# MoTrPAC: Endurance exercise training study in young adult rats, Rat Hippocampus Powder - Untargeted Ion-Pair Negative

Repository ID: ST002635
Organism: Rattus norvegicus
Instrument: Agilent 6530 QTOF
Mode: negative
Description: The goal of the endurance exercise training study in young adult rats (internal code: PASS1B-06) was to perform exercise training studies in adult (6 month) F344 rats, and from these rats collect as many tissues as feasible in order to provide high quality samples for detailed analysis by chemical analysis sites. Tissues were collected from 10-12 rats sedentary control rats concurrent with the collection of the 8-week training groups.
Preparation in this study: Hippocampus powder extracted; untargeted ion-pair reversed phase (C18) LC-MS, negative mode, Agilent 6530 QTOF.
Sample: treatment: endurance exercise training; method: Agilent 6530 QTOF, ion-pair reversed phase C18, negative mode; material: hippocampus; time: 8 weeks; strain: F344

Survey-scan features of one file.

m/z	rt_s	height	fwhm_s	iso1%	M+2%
664.118	591	4.0e5	6	26	6
1004.114	591	4.3e4	6	35	11
1026.095	591	1.8e4	5	37	15
1082.063	591	8.6e3	6	38	17
1062.945	592	5.6e3	7	32	15
1113.129	592	4.4e3	8	45	-
678.986	593	7.3e4	7	15	6
1040.963	593	2.5e4	7	22	13
700.967	593	2.0e4	7	18	7
1091.147	593	1.9e4	7	45	17
1018.981	593	7.9e3	6	24	10
766.019	594	1.9e5	7	21	7
338.990	594	6.1e4	7	8	4
1127.997	594	3.0e4	7	28	13
1106.015	594	2.5e4	6	27	12
1149.978	594	7.4e3	8	36	17
426.023	595	9.9e4	8	14	3
572.081	595	2.5e4	7	20	6
788.000	595	2.4e4	9	18	8
1193.048	595	2.2e4	6	35	13
853.052	596	6.6e4	7	27	9
796.030	596	1.0e4	6	35	8
708.996	596	6.1e3	5	17	-
511.000	596	5.9e3	11	-	-
809.983	596	5.1e3	9	24	-
875.034	597	1.2e4	9	29	11
660.975	597	8.4e3	6	-	-
448.005	597	5.0e3	10	24	-
748.008	598	1.3e4	6	25	6
780.034	598	4.8e3	7	-	-
1109.986	598	4.6e3	6	-	-
897.016	599	4.2e3	8	-	-
640.031	600	6.5e3	6	21	-
191.020	601	7.2e3	7	7	-
678.985	612	7.9e3	6	18	-
700.967	612	6.0e3	6	16	-
146.966	616	8.6e3	17	-	-
61.989	618	5.4e3	17	-	-
695.101	622	4.9e3	8	-	-
615.140	623	7.3e3	5	26	-
1021.174	623	6.0e3	7	40	17
629.156	624	2.5e5	6	26	7
303.084	624	2.1e5	5	13	2
607.174	624	2.0e5	5	29	7
955.228	624	8.2e4	5	40	12
651.138	624	5.8e4	6	25	8
977.210	624	5.0e4	6	39	15
285.073	624	3.3e4	5	11	-
999.192	624	1.6e4	6	40	19
673.120	624	1.4e4	7	27	11
325.066	624	1.3e4	6	20	-
645.124	624	8.1e3	6	26	-
971.197	624	7.9e3	5	45	21
993.177	624	5.3e3	6	55	20
403.009	624	4.2e3	10	31	12
1114.211	628	5.8e3	4	-	-
1136.193	628	4.1e3	5	-	-
788.140	629	1.6e4	5	34	9
810.122	629	6.3e3	5	35	8
766.159	629	6.1e3	5	31	-
462.068	630	2.3e4	7	18	4
484.049	631	1.8e4	6	19	5
947.123	631	7.7e3	6	44	12
925.141	631	7.3e3	6	34	15
691.276	632	4.6e4	6	43	12
408.131	632	1.4e4	7	25	-
345.135	632	8.9e3	7	25	-
969.105	632	7.0e3	5	34	13
852.173	632	6.9e3	5	55	19
713.258	632	6.9e3	5	49	18
991.088	632	5.5e3	6	33	-
430.113	632	5.2e3	7	38	-
445.061	632	4.8e3	6	-	-
427.138	633	6.2e3	8	29	-
579.027	638	2.0e4	7	21	6
146.966	638	1.3e4	13	-	-
601.009	638	5.8e3	6	22	-
686.141	639	1.5e4	7	31	11
708.123	639	4.9e3	8	30	-
784.150	643	2.8e4	7	38	10
806.131	643	8.1e3	7	57	13
991.210	643	7.2e3	7	46	23
663.114	648	1.5e4	6	24	10
707.077	648	4.2e3	6	26	-
320.063	649	1.1e4	6	18	6
685.095	649	6.9e3	6	35	-
849.039	650	9.2e3	7	30	-
871.021	650	4.9e3	8	27	-
505.989	651	1.5e4	8	16	3
744.084	653	1.2e4	7	30	12
527.971	653	4.9e3	10	-	-
728.151	653	4.2e3	7	24	15
130.945	672	6.1e3	37	-	-
124.984	673	1.1e4	32	-	-
1124.087	675	5.9e3	9	45	25
1071.175	676	4.5e4	8	41	22
1115.139	676	1.2e4	8	44	19
1159.103	676	5.1e3	8	38	22
1093.157	677	2.2e4	8	43	21
1137.121	677	7.3e3	7	47	25
326.194	678	1.5e4	57	24	-
766.107	681	2.0e5	7	26	11
788.088	681	5.8e4	7	26	11
895.048	682	1.7e4	8	26	13
810.070	682	1.6e4	8	23	11
873.066	682	1.4e4	7	31	13
1065.002	683	7.4e3	7	35	17
1149.981	683	5.0e3	8	40	18
808.118	688	3.3e4	7	31	14
830.100	688	1.3e4	7	27	13
212.979	699	4.2e3	8	-	-
982.992	712	2.1e5	4	19	4
980.017	712	2.0e5	4	22	5
955.971	712	8.1e3	4	23	31
399.323	714	6.6e3	10	34	-
402.297	715	6.9e3	10	28	-
473.218	808	1.6e4	7	28	9
558.329	809	5.6e3	7	29	-
59.015	809	4.9e3	8	-	-
448.173	818	4.7e3	8	-	-
537.343	825	5.0e3	9	38	-
542.334	827	2.7e5	6	31	7
539.359	827	2.2e5	6	35	8
61.989	827	1.0e5	9	-	-
1019.704	827	1.2e4	5	64	24
621.361	827	5.1e3	6	41	-
515.314	827	4.9e3	5	42	43
146.966	828	1.1e4	53	-	-
59.015	835	5.7e3	22	-	-
1081.718	843	4.4e3	29	-	-
911.764	846	4.8e3	57	-	-
996.740	847	4.6e3	29	-	-
471.252	851	5.2e3	21	-	-
470.261	852	1.2e4	20	-	-
826.786	852	4.4e3	59	-	-
654.402	854	5.1e3	7	34	-
1081.691	854	4.2e3	14	-	-
996.713	857	4.8e3	11	-	-
470.249	859	1.3e4	14	-	-
265.141	862	9.2e3	4	-	-
529.337	863	5.7e3	4	-	-
382.124	865	7.3e3	10	-	-
983.981	865	6.1e3	33	28	-
561.346	866	1.5e4	9	32	-
298.152	867	6.6e3	6	-	-
467.103	867	5.6e3	6	24	-
552.074	867	5.2e3	11	29	-
807.000	867	4.3e3	11	-	-
891.981	867	4.1e3	12	27	-
572.301	874	4.4e3	13	56	26
481.294	876	6.2e3	7	-	-
905.999	876	5.6e3	9	24	20
566.093	877	8.5e3	10	23	-
736.045	877	6.6e3	10	25	-
645.318	877	5.7e3	8	-	-
982.974	878	1.7e4	11	-	-
651.068	878	7.3e3	10	23	12
821.021	878	5.6e3	10	-	-
311.164	881	9.7e4	9	20	7
575.364	881	3.3e4	9	33	13
396.140	881	1.8e4	9	-	-
421.221	881	1.3e4	6	24	-
481.116	881	9.9e3	10	-	-
393.165	881	6.4e3	9	-	-
361.182	881	5.9e3	8	-	-
301.162	881	5.9e3	6	-	-
623.336	881	4.5e3	8	-	-
815.268	881	4.1e3	9	-	-
569.262	882	8.3e3	5	-	-
389.304	882	4.2e3	10	-	-
644.291	884	4.3e3	7	-	-
619.287	885	2.5e5	4	33	8
704.264	885	3.7e4	5	38	11
701.290	885	1.6e4	4	37	-
789.242	885	1.5e4	5	31	-
874.218	885	1.0e4	6	-	-
1044.172	885	4.5e3	5	38	-
980.014	886	2.1e4	5	26	9
982.988	886	1.8e4	5	-	-
959.196	886	6.0e3	5	40	-
1188.558	886	4.5e3	5	67	-
568.267	887	7.4e4	5	33	8
653.244	887	1.7e4	7	34	-
675.226	887	7.6e3	5	32	-
590.249	887	6.4e3	5	31	-
760.203	887	5.0e3	8	38	-
555.273	888	2.5e4	4	-	-
146.964	888	1.0e4	36	-	-
640.249	888	4.5e3	4	-	-
124.975	892	7.8e3	10	-	-
585.213	892	7.5e3	9	-	-
407.158	892	6.2e3	6	29	-
868.456	892	5.6e3	5	-	-
496.278	892	4.3e3	9	-	-
658.370	892	4.1e3	4	-	-
665.046	893	5.0e3	9	27	-
524.240	896	9.7e4	8	29	7
609.211	896	2.2e4	9	29	8
972.298	896	1.1e4	7	45	-
606.236	896	1.0e4	7	-	-
694.183	896	1.0e4	9	31	-
850.406	896	6.9e3	9	53	24
779.153	896	6.3e3	9	32	-
983.922	896	4.7e3	9	22	-
1049.484	896	4.6e3	7	68	-
864.125	896	4.5e3	9	33	-
629.274	897	2.5e4	7	34	-
626.301	897	2.1e4	7	30	10
552.233	897	8.4e3	7	-	-
606.277	900	2.0e4	7	-	-
982.990	901	2.2e4	8	-	-
146.966	901	1.8e4	8	-	-
571.289	901	1.5e4	7	-	-
603.349	901	1.4e4	8	25	-
860.251	901	5.4e3	7	31	-
572.301	901	5.4e3	7	-	-
718.416	902	1.8e4	6	45	16
655.421	902	6.1e3	6	58	22
509.288	903	2.7e4	8	31	9
581.320	903	6.7e3	6	-	-
594.267	903	6.6e3	5	24	-
339.200	904	3.6e4	6	23	7
980.016	905	2.4e4	8	23	6
597.304	905	1.8e4	5	28	9
483.272	905	1.0e4	5	35	-
124.984	905	7.3e3	8	-	-
603.402	905	7.0e3	6	44	-
424.178	905	5.6e3	6	31	-
698.286	906	1.4e5	4	36	-
695.311	906	1.3e5	4	41	10
61.989	906	9.9e4	8	-	-
808.597	906	5.8e3	8	53	39
554.304	909	4.5e4	4	30	7
524.319	914	8.7e3	7	33	-
546.302	914	4.9e3	6	36	-
526.295	914	4.2e3	6	30	-
583.337	915	6.1e4	6	30	-
544.328	915	1.0e4	6	35	-
668.315	915	9.5e3	6	36	-
753.292	915	8.4e3	5	25	11
838.269	915	7.7e3	5	29	11
255.233	915	6.4e3	7	-	-
923.246	915	5.0e3	6	34	-
580.362	916	4.1e4	7	-	-
662.366	916	4.5e3	6	-	-
687.383	916	4.2e3	9	39	-
452.279	917	2.2e4	6	26	6
537.257	917	5.3e3	6	25	-
1004.336	917	4.4e3	8	45	-
947.611	918	5.2e3	6	61	-
554.347	919	2.2e5	8	29	7
636.350	919	2.0e4	8	35	9
897.231	919	1.3e4	10	33	11
1049.679	919	1.1e4	6	65	20
722.534	919	5.3e3	5	40	-
557.321	920	2.4e5	9	28	6
1052.653	920	3.9e4	6	52	20
639.324	920	1.9e4	8	29	10
1137.630	920	1.7e4	7	51	18
480.309	920	5.8e3	9	-	-
642.299	921	2.6e4	10	32	-
812.254	921	1.5e4	12	33	9
982.208	921	8.2e3	10	30	-
1067.186	921	6.5e3	13	28	-
721.327	921	5.2e3	8	33	14
727.276	922	1.1e4	11	-	-
550.335	923	6.3e3	7	33	-
973.625	923	4.7e3	7	54	22
478.294	924	2.9e4	7	26	-
563.272	924	6.5e3	8	25	-
437.291	925	1.3e4	5	-	-
1078.670	925	1.1e4	7	69	26
1163.646	925	6.3e3	7	46	21
583.337	926	1.1e5	8	30	7
580.363	926	7.8e4	8	33	7
146.966	926	3.0e4	30	-	-
668.315	926	1.7e4	9	30	8
528.310	926	9.0e3	8	-	-
665.341	926	7.8e3	8	29	-
662.366	926	7.7e3	7	35	17
1104.684	926	6.5e3	7	54	27
59.015	926	5.9e3	20	-	-
838.269	927	1.1e4	9	32	13
1178.178	927	4.2e3	10	37	18
753.292	928	9.1e3	9	32	9
848.581	928	8.8e3	5	60	19
923.247	928	7.8e3	11	36	12
1093.202	928	5.2e3	10	36	10
327.233	929	4.1e4	7	27	5
412.211	929	1.3e4	5	21	-
409.237	929	1.0e4	6	22	-
1008.225	929	6.9e3	9	31	-
822.569	929	4.9e3	5	51	-
599.321	931	2.9e4	6	33	7
684.299	931	6.2e3	6	36	-
640.347	932	6.3e3	8	44	-
436.283	933	1.2e4	7	-	-
653.455	933	4.6e3	5	52	-
824.582	934	1.2e4	6	55	14
798.566	934	9.1e3	6	44	15
303.234	935	4.7e5	6	24	3
629.455	935	1.2e5	6	46	12
388.211	935	7.5e4	7	22	3
607.473	935	6.0e4	6	46	13
473.283	935	5.2e4	6	31	6
385.237	935	3.8e4	8	24	5
714.433	935	1.8e4	6	44	11
470.214	935	1.4e4	7	25	-
955.678	935	1.2e4	5	66	23
711.459	935	1.1e4	6	48	14
467.240	935	9.7e3	8	28	8
473.188	935	8.3e3	7	28	8
485.145	935	4.3e3	8	39	-
524.300	936	1.2e4	8	31	7
737.488	936	5.4e3	7	44	-
552.216	936	4.2e3	7	35	-
470.257	936	4.2e3	11	29	-
788.520	939	5.0e3	5	44	-
462.299	940	7.0e4	7	26	5
547.277	940	2.0e4	7	31	-
632.255	940	1.2e4	7	32	-
717.231	940	1.1e4	8	33	-
972.165	940	7.4e3	7	30	11
544.301	940	7.2e3	7	31	-
887.187	940	6.5e3	9	35	14
1057.142	940	4.8e3	8	35	-
802.210	941	7.8e3	9	37	16
1142.120	941	4.2e3	9	34	14
585.352	948	1.2e4	8	-	-
582.378	948	7.1e3	8	-	-
1081.719	948	6.7e3	80	-	-
59.015	950	4.5e3	10	-	-
389.300	951	4.8e3	4	36	-
480.310	958	3.6e4	7	26	7
565.288	958	1.1e4	7	27	-
650.265	958	6.8e3	7	31	-
735.242	958	6.8e3	6	23	-
820.220	958	4.4e3	6	32	-
905.198	958	4.1e3	6	35	-
585.353	961	9.7e4	10	28	7
582.378	961	6.0e4	10	32	8
670.330	961	1.7e4	11	33	10
1108.717	961	4.9e3	6	56	25
840.285	962	1.7e4	12	32	9
925.262	962	1.2e4	11	32	12
755.307	962	1.1e4	11	36	8
1010.240	962	1.0e4	11	31	10
1095.217	962	7.7e3	12	35	14
778.597	963	1.6e4	6	47	15
667.356	963	7.1e3	9	35	13
664.381	963	5.7e3	10	41	-
255.233	964	1.3e5	6	19	2
511.473	964	2.6e4	6	40	8
533.455	964	2.2e4	6	39	6
337.236	964	2.0e4	7	21	-
340.211	964	1.8e4	7	24	-
1180.194	964	6.4e3	12	32	19
419.239	964	6.3e3	8	27	-
615.458	964	5.0e3	7	34	-
422.214	965	7.3e3	7	19	-
611.367	968	5.4e3	9	34	14
559.472	970	5.8e3	6	40	-
331.264	971	1.8e4	6	25	-
281.249	972	1.0e5	7	22	2
363.252	972	1.8e4	7	21	5
366.226	972	1.7e4	8	23	-
585.487	972	1.6e4	5	33	9
563.504	972	1.5e4	6	45	14
445.255	972	5.0e3	8	-	-
448.230	973	6.3e3	8	29	-
911.764	974	7.5e3	83	-	-
1166.696	974	7.0e3	59	-	-
549.292	977	4.5e3	7	21	-
464.315	978	1.4e4	8	29	7
982.991	981	2.9e5	4	19	4
980.017	981	2.1e5	4	24	4
470.262	987	6.6e3	9	31	14
1062.019	993	1.0e4	9	113	-
1073.011	993	5.1e3	8	107	-
978.594	994	2.2e4	7	65	27
915.598	994	1.4e4	7	67	20
793.536	1010	9.7e3	40	-	-
283.265	1021	2.1e5	7	20	2
589.518	1021	4.2e4	7	37	9
567.536	1021	3.9e4	7	43	9
365.268	1021	3.5e4	9	25	3
368.243	1021	3.3e4	9	21	4
951.897	1021	2.4e4	12	82	31
450.245	1021	1.1e4	10	27	-
671.521	1021	9.2e3	7	50	15
674.497	1021	6.7e3	8	40	-
453.220	1021	4.7e3	11	25	-
532.248	1021	4.7e3	11	24	-
447.271	1022	1.1e4	9	27	-
916.474	1025	1.4e4	10	119	-
309.281	1028	5.6e3	8	26	-
1084.033	1030	7.9e3	10	113	-
1063.028	1031	2.3e4	10	110	-
1074.018	1031	1.1e4	8	108	-
1116.510	1031	5.7e3	10	94	-
